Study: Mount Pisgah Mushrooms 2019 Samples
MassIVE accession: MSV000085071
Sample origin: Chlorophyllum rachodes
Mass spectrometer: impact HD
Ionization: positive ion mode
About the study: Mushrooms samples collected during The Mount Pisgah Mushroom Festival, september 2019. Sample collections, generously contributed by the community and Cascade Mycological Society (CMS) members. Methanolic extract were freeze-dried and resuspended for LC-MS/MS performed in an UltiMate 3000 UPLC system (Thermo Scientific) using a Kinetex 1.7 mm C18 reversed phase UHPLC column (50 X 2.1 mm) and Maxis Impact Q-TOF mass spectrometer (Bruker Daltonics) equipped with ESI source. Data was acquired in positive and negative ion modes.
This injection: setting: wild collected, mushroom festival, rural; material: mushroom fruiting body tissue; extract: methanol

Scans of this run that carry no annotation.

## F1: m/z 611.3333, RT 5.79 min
109.0756 3%; 119.0552 3%; 120.9375 4%; 121.0782 3%; 123.0911 3%; 130.0410 3%; 154.0597 4%; 155.0844 6%; 290.1337 3%; 345.2009 2%; 348.1765 4%; 349.0893 4%; 371.2081 2%; 439.2195 2%; 481.3166 3%; 491.3716 15%; 492.3739 8%; 493.3726 5%; 513.3522 100%; 514.3539 32%; 515.3616 3%; 531.3635 4%; 590.3361 4%; 608.3448 7%; 608.3994 3%; 609.3339 5%; 609.4028 3%; 611.3358 19%

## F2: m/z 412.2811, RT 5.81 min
67.0199 3%; 69.0355 2%; 79.0216 3%; 81.0369 6%; 91.0243 2%; 93.0386 3%; 95.0557 8%; 102.0253 7%; 104.0237 66%; 105.0261 2%; 105.0396 3%; 106.0201 2%; 107.0571 3%; 109.0730 6%; 119.0606 3%; 121.0737 3%; 123.0890 3%; 133.0061 72%; 133.0759 2%; 134.0092 3%; 135.0022 4%; 135.0897 2%; 145.0773 2%; 147.0945 3%; 150.0345 100%; 151.0365 7%; 152.0311 5%; 173.0732 3%; 245.2110 2%; 263.2224 3%; 318.2682 7%; 363.2596 4%; 364.2747 37%; 365.2767 8%; 412.2782 10%

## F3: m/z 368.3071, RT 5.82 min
86.0289 100%; 87.0118 16%; 87.0324 7%; 93.0383 5%; 95.0554 17%; 104.0406 15%; 107.0590 14%; 121.0750 5%; 137.1073 6%; 149.1104 5%; 153.1066 5%; 179.0501 5%; 197.0415 5%; 209.0596 5%; 324.1890 4%; 366.2884 4%

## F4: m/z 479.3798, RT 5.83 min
71.0518 3%; 81.0370 3%; 84.0124 8%; 88.0810 43%; 89.0837 3%; 95.0558 2%; 98.0297 7%; 130.0234 30%; 153.1147 9%; 154.0990 15%; 171.1271 48%; 172.1310 8%; 188.0505 4%; 199.1242 33%; 200.1086 100%; 201.1131 12%; 217.1360 65%; 218.1396 9%; 337.2623 3%; 416.2879 4%; 461.1984 5%; 479.3866 2%

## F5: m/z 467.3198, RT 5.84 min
130.0395 4%; 132.0547 4%; 144.0555 5%; 146.0356 22%; 147.0389 2%; 159.0684 35%; 160.0713 4%; 170.0380 3%; 188.0501 100%; 189.0531 14%; 205.0777 10%

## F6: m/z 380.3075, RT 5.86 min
67.0198 6%; 69.0353 2%; 72.0471 100%; 73.0500 5%; 79.0211 4%; 81.0374 17%; 83.0531 3%; 91.0230 9%; 93.0397 9%; 95.0553 28%; 105.0412 4%; 107.0568 8%; 109.0725 13%; 110.0767 3%; 118.0588 98%; 119.0598 10%; 121.0744 5%; 123.0894 6%; 133.0750 8%; 135.0910 5%; 137.1062 3%; 147.0923 6%; 149.1095 3%; 157.0766 3%; 159.0961 3%; 161.1108 6%; 163.1248 3%; 175.1253 3%; 245.2113 4%; 262.2047 3%; 263.2212 6%; 280.2148 3%; 334.2982 5%; 378.2524 2%; 378.3137 3%

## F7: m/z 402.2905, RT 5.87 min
103.0256 2%; 105.0100 2%; 107.0229 2%; 120.0535 18%; 121.0565 3%; 130.0407 3%; 135.0927 2%; 140.0421 3%; 145.0747 2%; 149.0350 2%; 166.0639 7%; 167.0688 2%; 177.0731 2%; 257.1497 3%; 273.1271 4%; 303.2165 3%; 311.2824 9%; 312.2885 3%; 326.2417 2%; 336.3207 2%; 343.2123 3%; 356.2802 3%; 400.2702 3%; 400.3683 2%; 402.2904 100%

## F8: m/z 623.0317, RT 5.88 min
289.9293 4%; 331.9438 11%; 333.9357 5%; 351.9511 5%; 353.9427 4%; 373.9599 6%; 393.9643 16%; 413.9698 8%; 415.9674 10%; 455.9828 13%; 457.9746 4%; 475.9886 17%; 477.9843 33%; 540.0038 79%; 541.0081 9%; 558.0142 25%; 623.0314 100%

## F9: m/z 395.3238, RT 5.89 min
69.0353 49%; 81.0373 24%; 83.0536 40%; 95.0554 36%; 143.0609 26%; 145.0789 23%; 155.0596 22%; 157.0770 95%; 159.0959 25%; 169.0798 28%; 171.0941 22%; 173.1128 20%; 181.0801 23%; 183.0962 50%; 185.1127 36%; 195.0964 39%; 196.1007 19%; 197.1122 38%; 199.1271 44%; 208.1078 27%; 209.1139 42%; 211.1302 63%; 212.1322 28%; 213.1445 30%; 223.1305 39%; 225.1447 28%; 235.1306 44%; 237.1439 27%; 249.1497 85%; 250.1545 77%; 251.1637 100%; 252.1687 24%; 253.1819 30%; 311.1811 21%; 375.2997 69%; 377.3136 27%

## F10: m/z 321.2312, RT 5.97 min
81.0372 3%; 93.0393 3%; 95.0550 7%; 105.0407 2%; 107.0564 4%; 109.0367 8%; 109.0725 4%; 119.0576 3%; 121.0741 2%; 123.0536 23%; 133.0744 2%; 135.0549 7%; 137.0705 2%; 179.1218 100%; 180.1256 10%; 191.1232 3%; 193.1378 4%; 205.1388 3%; 265.1648 8%; 303.2185 5%; 321.2314 30%

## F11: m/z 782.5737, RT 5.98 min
86.0650 3%; 146.9575 26%; 184.0526 100%; 185.0555 6%; 207.9789 2%; 353.2563 2%; 450.2917 2%; 451.3121 5%; 575.5013 8%; 576.5071 3%; 597.4849 18%; 598.4881 7%; 599.5012 6%; 600.5062 2%; 601.5175 3%; 721.4787 14%; 722.4843 7%; 725.5117 2%; 780.5548 20%; 782.5714 9%

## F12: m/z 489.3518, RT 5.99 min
95.0554 5%; 103.0247 3%; 105.0405 2%; 109.0729 3%; 120.0536 94%; 121.0553 9%; 122.0726 2%; 131.0234 4%; 149.0365 7%; 166.0641 100%; 167.0679 12%; 188.0500 2%; 206.0271 5%; 263.2222 3%; 360.2465 3%; 382.3008 3%; 428.3159 3%; 449.2982 3%; 451.3121 22%; 452.3152 6%; 471.3401 5%; 487.2844 3%; 487.3369 3%; 489.3528 28%

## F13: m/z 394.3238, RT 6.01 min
72.0468 4%; 79.0199 3%; 81.0380 6%; 86.0647 100%; 87.0678 6%; 91.0219 2%; 93.0393 4%; 95.0555 16%; 105.0395 5%; 107.0575 4%; 109.0721 8%; 118.0586 4%; 119.0588 4%; 121.0729 4%; 123.0905 4%; 132.0760 88%; 133.0763 10%; 135.0901 4%; 137.1060 2%; 147.0923 4%; 149.1081 2%; 161.1083 3%; 175.1260 2%; 245.2122 3%; 263.2227 3%; 348.3140 2%; 375.2935 3%; 392.3215 4%

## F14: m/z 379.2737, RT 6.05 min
80.9139 3%; 93.0397 4%; 121.0753 3%; 130.9735 4%; 184.9908 4%; 195.0972 3%; 199.0058 14%; 200.1350 4%; 201.0024 6%; 211.0092 3%; 221.0286 4%; 229.0153 5%; 273.1687 3%; 281.0724 3%; 309.0885 3%; 319.1831 3%; 323.1040 3%; 337.1931 12%; 360.2817 5%; 361.2305 3%; 361.2822 6%; 362.2837 4%; 376.2932 3%; 377.1520 8%; 377.2161 3%; 377.2568 4%; 377.3114 4%; 379.2742 100%

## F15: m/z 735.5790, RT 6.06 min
81.0357 4%; 109.0728 3%; 111.0499 3%; 123.0904 5%; 133.0782 3%; 140.0433 5%; 184.0518 10%; 263.2230 6%; 269.1778 7%; 303.2169 4%; 306.1960 3%; 319.2244 4%; 321.2360 6%; 323.1133 3%; 325.1483 3%; 325.1961 3%; 337.2645 5%; 367.2098 7%; 376.3082 6%; 378.2891 5%; 379.2733 100%; 380.2772 15%; 381.2761 3%; 400.2722 3%; 416.2286 3%; 436.3355 7%; 452.3149 3%; 453.3274 5%; 574.4866 3%; 575.5010 25%; 576.5086 9%; 597.4895 4%; 599.5045 38%; 600.5154 4%; 732.5156 6%; 733.4820 6%

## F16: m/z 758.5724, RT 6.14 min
109.0727 2%; 184.0526 100%; 185.0565 5%; 263.2212 5%; 321.2296 3%; 337.2640 4%; 390.2717 55%; 391.2758 13%; 392.2696 3%; 491.3699 3%; 575.5018 28%; 576.5058 12%; 599.5036 23%; 600.5062 9%; 601.5118 3%; 758.5717 6%

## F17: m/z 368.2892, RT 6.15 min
67.0199 3%; 79.0224 2%; 81.0372 9%; 89.0107 78%; 90.0139 4%; 91.0057 3%; 91.0238 3%; 93.0403 4%; 95.0549 12%; 106.0398 26%; 107.0421 3%; 107.0568 4%; 109.0730 9%; 119.0581 2%; 121.0757 3%; 123.0900 4%; 133.0762 4%; 135.0892 2%; 137.1052 2%; 161.1118 2%; 163.1274 2%; 245.2122 2%; 320.2836 100%; 321.2875 20%; 322.2874 3%

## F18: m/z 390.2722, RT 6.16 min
69.0352 6%; 95.0554 9%; 109.0709 7%; 157.0768 10%; 172.0893 7%; 181.0759 8%; 182.0869 6%; 183.0967 10%; 194.0871 10%; 195.0989 15%; 197.1116 15%; 207.0995 8%; 208.1008 6%; 209.1145 30%; 211.1302 10%; 213.1062 8%; 215.1244 7%; 219.0979 5%; 221.1147 19%; 223.1303 35%; 227.1261 44%; 234.1241 6%; 235.1306 7%; 236.1341 6%; 237.1448 10%; 239.1270 17%; 241.1415 21%; 249.1485 42%; 250.1543 12%; 251.1641 11%; 263.1646 10%; 267.1590 44%; 305.2142 13%; 375.2959 23%; 376.2979 6%; 390.2722 100%

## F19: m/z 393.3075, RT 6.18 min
69.0349 23%; 81.0380 17%; 95.0555 28%; 109.0747 18%; 157.0781 27%; 183.0943 21%; 194.0901 16%; 195.0965 55%; 197.1125 36%; 207.0977 27%; 209.1150 82%; 210.1192 20%; 211.1290 34%; 213.1099 30%; 215.1250 21%; 221.1146 61%; 222.1189 12%; 223.1294 70%; 224.1339 13%; 227.1259 100%; 229.1398 13%; 234.1232 14%; 235.1297 36%; 236.1363 12%; 237.1461 17%; 239.1255 31%; 241.1424 55%; 249.1471 76%; 250.1517 20%; 251.1628 23%; 263.1641 16%; 267.1604 77%; 268.1650 18%; 291.1949 14%; 305.2149 36%; 375.2950 33%

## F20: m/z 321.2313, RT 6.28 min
93.0379 5%; 95.0543 9%; 97.0346 4%; 97.0712 3%; 107.0555 5%; 109.0381 8%; 109.0736 4%; 110.0367 3%; 121.0736 8%; 122.0752 4%; 123.0534 67%; 124.0590 11%; 133.0758 3%; 135.0545 15%; 135.0923 5%; 137.0710 5%; 139.0852 3%; 147.0903 4%; 149.0701 6%; 149.1124 4%; 163.1240 7%; 173.1126 3%; 175.1246 3%; 177.1056 3%; 179.1218 100%; 180.1268 11%; 187.1273 3%; 193.1393 6%; 195.1502 3%; 235.1525 4%; 261.2092 5%; 265.1645 42%; 266.1709 10%; 303.2175 5%; 319.2102 6%; 321.2305 46%

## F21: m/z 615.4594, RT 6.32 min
301.2003 1%; 319.2127 21%; 320.2168 4%; 321.2269 1%; 597.4466 9%; 598.4512 4%; 599.4628 1%; 613.4410 1%; 615.4590 100%

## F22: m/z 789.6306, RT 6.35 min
184.0522 39%; 185.0556 3%; 406.3010 100%; 407.3048 28%; 408.3080 4%; 603.5341 2%

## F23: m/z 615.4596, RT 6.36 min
195.0769 1%; 301.2018 1%; 303.2215 1%; 317.1973 1%; 319.2128 17%; 320.2174 3%; 321.2289 1%; 335.2076 1%; 597.4500 11%; 598.4515 5%; 599.4561 1%; 613.4354 1%; 615.4586 100%

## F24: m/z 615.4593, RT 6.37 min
279.2187 1%; 301.1961 1%; 303.2188 1%; 317.1974 1%; 319.2135 17%; 320.2173 4%; 321.2304 3%; 322.2324 1%; 335.2083 1%; 503.3293 1%; 597.4488 14%; 598.4500 5%; 599.4488 1%; 613.3658 1%; 613.4372 1%; 615.4591 100%

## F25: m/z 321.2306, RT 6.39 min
81.0361 4%; 95.0570 6%; 97.0332 5%; 97.0705 4%; 107.0539 4%; 109.0369 9%; 109.0694 11%; 111.0516 4%; 121.0345 4%; 121.0737 11%; 123.0533 84%; 124.0559 14%; 133.0764 4%; 135.0562 18%; 136.0580 4%; 137.0723 6%; 165.1044 7%; 179.1207 100%; 180.1297 5%; 193.1387 6%; 253.1633 3%; 265.1637 66%; 266.1670 8%; 267.1797 4%; 279.1760 4%; 303.2169 5%; 306.1906 4%; 319.1577 4%; 319.2105 5%; 321.2296 39%

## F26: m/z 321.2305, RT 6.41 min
81.0381 2%; 95.0547 3%; 109.0359 7%; 109.0737 2%; 121.0735 3%; 123.0534 32%; 133.0757 2%; 135.0552 4%; 137.0707 3%; 179.1219 100%; 180.1264 14%; 193.1377 4%; 205.1397 4%; 265.1643 24%; 266.1674 4%; 303.2187 2%; 321.2310 31%

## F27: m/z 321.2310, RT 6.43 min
83.0539 2%; 105.0407 3%; 109.0369 9%; 122.0443 2%; 123.0538 50%; 124.0576 3%; 133.0744 3%; 135.0551 5%; 136.0602 3%; 137.0701 6%; 145.0761 3%; 147.0921 3%; 149.0719 3%; 163.0870 2%; 179.1214 100%; 180.1253 12%; 193.1397 5%; 247.1550 3%; 261.2121 3%; 265.1646 30%; 266.1694 3%; 279.1815 3%; 303.2186 4%; 304.2288 2%; 321.2299 39%

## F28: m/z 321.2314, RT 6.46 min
81.0400 3%; 95.0542 10%; 97.0347 3%; 105.0406 3%; 107.0556 4%; 109.0363 14%; 109.0727 3%; 111.0526 4%; 119.0575 7%; 123.0533 100%; 124.0570 7%; 125.0688 4%; 133.0758 5%; 135.0567 13%; 135.0906 5%; 136.0635 3%; 137.0695 9%; 139.0856 3%; 145.0769 4%; 147.0906 3%; 149.0710 4%; 159.0923 5%; 163.0900 4%; 165.1058 3%; 179.1225 52%; 180.1244 7%; 187.1263 3%; 205.1387 4%; 247.1543 5%; 261.2065 5%; 265.1649 83%; 266.1677 10%; 275.2235 4%; 279.1866 5%; 303.2189 8%; 321.2299 67%

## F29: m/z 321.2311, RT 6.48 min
81.0388 3%; 93.0398 4%; 95.0549 7%; 105.0400 3%; 107.0570 4%; 109.0359 11%; 109.0723 3%; 119.0575 5%; 121.0737 4%; 123.0535 100%; 124.0571 7%; 133.0745 2%; 135.0544 11%; 136.0605 2%; 137.0712 8%; 139.0871 2%; 145.0769 3%; 147.0914 3%; 149.0723 4%; 159.0938 3%; 161.1105 3%; 163.0888 2%; 179.1215 27%; 180.1260 3%; 187.1285 3%; 205.1387 2%; 247.1532 3%; 265.1653 69%; 266.1694 8%; 279.1815 4%; 303.2167 5%; 304.2205 2%; 321.2311 48%

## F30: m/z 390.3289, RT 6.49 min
122.0670 2%; 134.0706 3%; 148.0880 5%; 162.1068 2%; 176.1223 5%; 178.1361 8%; 184.0504 2%; 190.1372 3%; 195.0452 2%; 204.1566 10%; 205.1547 3%; 225.1455 3%; 234.2046 7%; 246.2058 5%; 247.2130 3%; 249.1517 2%; 260.2223 3%; 262.1662 2%; 263.1726 5%; 274.2371 3%; 275.2409 2%; 318.2292 4%; 320.2486 14%; 321.2519 4%; 332.2492 6%; 333.2537 2%; 334.2596 3%; 375.2910 4%; 376.2988 4%; 388.3113 3%; 390.3279 100%

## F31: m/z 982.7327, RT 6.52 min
286.2406 2%; 384.2221 100%; 385.2244 23%; 386.2258 3%; 982.7324 17%

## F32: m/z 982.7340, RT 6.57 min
286.2405 4%; 384.2215 100%; 385.2249 23%; 386.2278 3%; 982.7315 16%

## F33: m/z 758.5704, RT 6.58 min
95.0550 3%; 124.9730 2%; 154.9867 3%; 184.0521 100%; 185.0558 6%; 263.2208 7%; 313.2600 2%; 337.2633 6%; 575.5013 32%; 576.5052 12%; 577.5085 3%; 599.5020 42%; 600.5045 15%; 601.5129 5%; 758.5718 5%

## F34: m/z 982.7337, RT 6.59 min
286.2394 3%; 384.2219 100%; 385.2247 20%; 386.2274 3%; 982.7339 15%

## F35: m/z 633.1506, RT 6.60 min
83.0538 3%; 123.0167 2%; 179.1215 13%; 180.1248 2%; 277.2063 3%; 295.1611 2%; 297.1181 2%; 299.0462 2%; 303.2188 3%; 318.1963 2%; 321.1711 2%; 321.2311 100%; 322.2364 10%; 323.2395 4%; 341.1943 2%; 630.4263 3%; 630.4733 2%; 631.3224 3%; 631.4080 7%; 631.4827 7%; 633.1493 92%

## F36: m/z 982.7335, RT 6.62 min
286.2409 2%; 384.2223 100%; 385.2246 22%; 386.2279 3%; 982.7327 18%

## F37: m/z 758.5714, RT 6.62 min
184.0525 100%; 185.0561 6%; 263.2217 3%; 337.2628 2%; 575.5018 13%; 576.5054 5%; 599.5027 19%; 600.5063 8%; 601.5133 3%; 758.5753 6%

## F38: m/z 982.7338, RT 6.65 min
286.2400 3%; 384.2217 100%; 385.2245 24%; 386.2287 3%; 982.7336 17%

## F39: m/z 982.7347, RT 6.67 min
286.2405 3%; 384.2217 100%; 385.2251 21%; 386.2294 2%; 982.7337 18%

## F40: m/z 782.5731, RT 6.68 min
86.0651 3%; 124.9726 2%; 146.9572 21%; 184.0525 100%; 185.0555 6%; 207.9794 7%; 575.5012 8%; 576.5041 4%; 597.4848 16%; 598.4886 7%; 599.5008 8%; 600.5059 2%; 721.4810 14%; 722.4845 6%; 780.5536 20%; 782.5693 8%
